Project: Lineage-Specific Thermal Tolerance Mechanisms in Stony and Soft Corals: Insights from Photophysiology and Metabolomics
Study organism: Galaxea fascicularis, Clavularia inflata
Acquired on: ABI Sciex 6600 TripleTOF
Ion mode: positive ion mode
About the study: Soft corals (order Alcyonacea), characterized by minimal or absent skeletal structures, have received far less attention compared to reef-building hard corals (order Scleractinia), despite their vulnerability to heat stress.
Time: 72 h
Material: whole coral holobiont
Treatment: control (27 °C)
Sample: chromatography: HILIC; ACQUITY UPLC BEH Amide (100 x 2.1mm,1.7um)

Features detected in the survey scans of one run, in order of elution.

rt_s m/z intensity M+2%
201 188.128 2.5e6 -
202 299.160 2.3e6 -
202 288.217 4.0e6 -
202 100.051 3.2e6 -
202 347.183 3.1e6 -
202 418.182 3.0e6 -
203 399.358 1.3e7 -
203 266.069 1.3e6 -
204 388.306 7.7e6 -
204 386.290 6.7e6 -
204 195.135 2.8e6 -
204 174.149 6.0e6 -
204 88.112 5.0e6 -
204 398.290 2.6e6 -
204 592.348 1.4e6 -
204 115.123 1.3e6 -
204 482.324 1.1e6 -
205 436.215 1.2e6 -
205 385.343 1.0e6 -
206 968.659 3.4e6 18
206 347.145 1.6e6 -
206 513.267 1.6e6 -
206 604.346 1.2e6 -
206 481.340 1.1e6 -
206 384.275 5.4e6 -
206 940.628 1.8e6 -
206 216.124 1.4e6 -
207 124.087 1.2e7 -
207 256.166 3.3e6 -
207 415.282 1.5e6 -
207 382.259 1.4e6 -
208 434.340 7.7e6 -
208 286.201 4.8e6 -
208 452.350 1.5e6 -
208 286.176 2.0e6 -
208 174.113 1.9e6 -
209 420.324 1.8e6 -
209 451.255 1.2e6 -
210 112.051 1.4e7 -
210 168.066 9.3e6 -
210 298.090 6.6e6 -
210 168.124 5.3e6 -
210 182.045 3.3e6 -
210 140.034 2.9e6 -
210 254.100 2.1e6 -
210 154.014 1.9e6 -
210 185.045 1.4e6 -
210 250.080 1.3e6 -
210 266.064 1.2e6 -
210 222.073 1.1e6 -
210 467.225 3.2e6 -
210 244.082 1.1e6 -
211 152.071 2.8e6 -
212 216.079 1.4e6 -
212 207.105 1.2e6 -
212 372.275 1.1e6 -
212 124.024 1.5e7 -
213 307.224 6.7e6 -
213 482.347 1.4e6 -
213 351.287 1.3e6 -
213 84.045 1.0e6 -
214 351.253 5.9e6 -
214 697.341 4.3e6 -
214 452.808 4.1e6 -
214 294.229 3.4e6 -
214 692.386 1.9e6 -
214 349.237 1.7e6 -
214 695.325 1.7e6 -
214 397.220 1.6e6 -
214 259.206 1.6e6 -
214 247.092 1.5e6 -
214 252.218 1.4e6 -
214 102.055 1.2e6 -
214 404.166 4.6e6 -
214 377.269 1.1e6 -
215 177.066 4.8e6 -
215 116.107 2.9e6 -
216 464.334 1.5e6 -
216 160.108 7.2e6 -
216 142.098 2.9e6 -
216 471.416 2.1e6 -
216 360.275 1.8e6 -
217 180.150 9.1e6 -
217 84.081 4.7e6 -
217 469.400 1.5e6 -
217 279.229 1.4e6 -
218 457.400 7.8e6 -
218 402.235 1.3e6 -
218 434.276 1.3e6 -
218 198.080 6.3e6 -
218 594.364 2.2e6 -
218 467.385 2.1e6 -
219 425.374 8.3e6 -
219 525.375 4.4e6 -
219 465.367 3.9e6 -
219 697.341 2.8e6 -
219 695.325 1.9e6 -
219 160.097 1.5e6 -
219 135.015 1.5e6 -
219 203.103 1.2e6 -
219 427.183 1.1e6 -
220 351.287 7.2e6 -
220 258.145 7.2e6 -
220 199.071 2.4e6 -
220 407.363 1.9e6 -
220 541.353 1.2e6 -
220 453.209 8.8e6 -
220 666.270 7.2e6 -
220 680.286 6.6e6 -
220 552.366 6.0e6 -
220 790.314 4.3e6 -
220 804.330 4.1e6 -
220 441.369 3.8e6 -
220 550.223 1.6e6 -
220 674.268 1.3e6 -
221 176.128 2.4e6 -
221 411.358 1.8e6 -
221 180.102 1.7e6 -
221 183.076 1.2e6 -
221 230.186 1.1e6 -
222 212.176 6.4e6 -
222 215.053 5.7e6 -
222 260.186 5.7e6 -
222 538.351 3.4e6 -
222 337.104 1.6e6 -
222 218.118 1.5e6 -
222 209.084 1.1e6 -
223 397.343 6.6e6 -
223 497.344 3.7e6 -
223 160.037 3.5e6 -
223 184.119 1.9e6 -
223 379.332 1.9e6 -
223 196.108 1.6e6 -
223 298.090 1.4e6 -
223 513.322 1.2e6 -
224 94.065 4.6e6 -
224 455.177 2.7e6 -
224 242.150 2.6e6 -
224 252.134 2.4e6 -
224 437.336 2.3e6 -
224 291.070 1.4e6 -
224 201.160 1.4e6 -
224 368.193 3.1e6 -
224 215.139 2.3e6 -
225 383.145 1.4e7 -
225 232.142 4.9e6 -
225 190.108 3.3e6 -
225 214.119 2.8e6 -
225 337.094 2.8e6 -
225 272.113 2.2e6 -
225 247.166 2.1e6 -
225 432.198 1.6e6 -
225 371.145 1.6e6 -
225 267.098 1.5e6 -
225 253.127 1.5e6 -
225 171.113 1.4e6 -
225 189.123 1.2e6 -
225 182.045 1.1e6 -
226 401.337 1.6e7 -
226 158.129 2.1e6 -
226 258.097 2.0e6 -
226 282.191 1.3e6 -
227 262.092 3.8e6 -
227 402.285 2.0e6 -
228 162.112 7.1e6 -
228 137.046 4.5e6 -
228 162.058 4.2e6 -
228 388.219 2.1e6 -
228 397.160 1.1e7 -
228 152.057 2.7e6 -
228 416.175 2.0e6 -
228 418.182 1.8e6 -
228 290.123 1.1e6 -
228 256.093 1.0e6 -
229 304.132 1.3e7 5
229 508.193 3.8e6 -
229 522.208 3.2e6 -
229 423.137 2.8e6 -
229 437.153 2.6e6 -
229 351.119 2.5e6 -
229 182.115 1.6e6 -
229 365.134 1.2e6 -
229 543.230 1.1e6 -
229 279.098 1.1e6 -
229 557.245 1.1e6 -
230 436.327 4.1e6 -
230 204.102 1.5e6 -
230 168.077 1.5e6 -
230 170.140 7.2e6 -
230 400.269 1.1e6 -
231 100.112 5.9e6 -
231 158.117 3.6e6 -
231 175.109 2.5e6 -
231 143.129 2.3e6 -
232 184.064 1.1e7 -
232 212.068 5.1e6 -
232 272.080 3.2e6 -
232 343.245 2.6e6 -
232 265.082 1.2e6 -
233 368.265 1.4e7 -
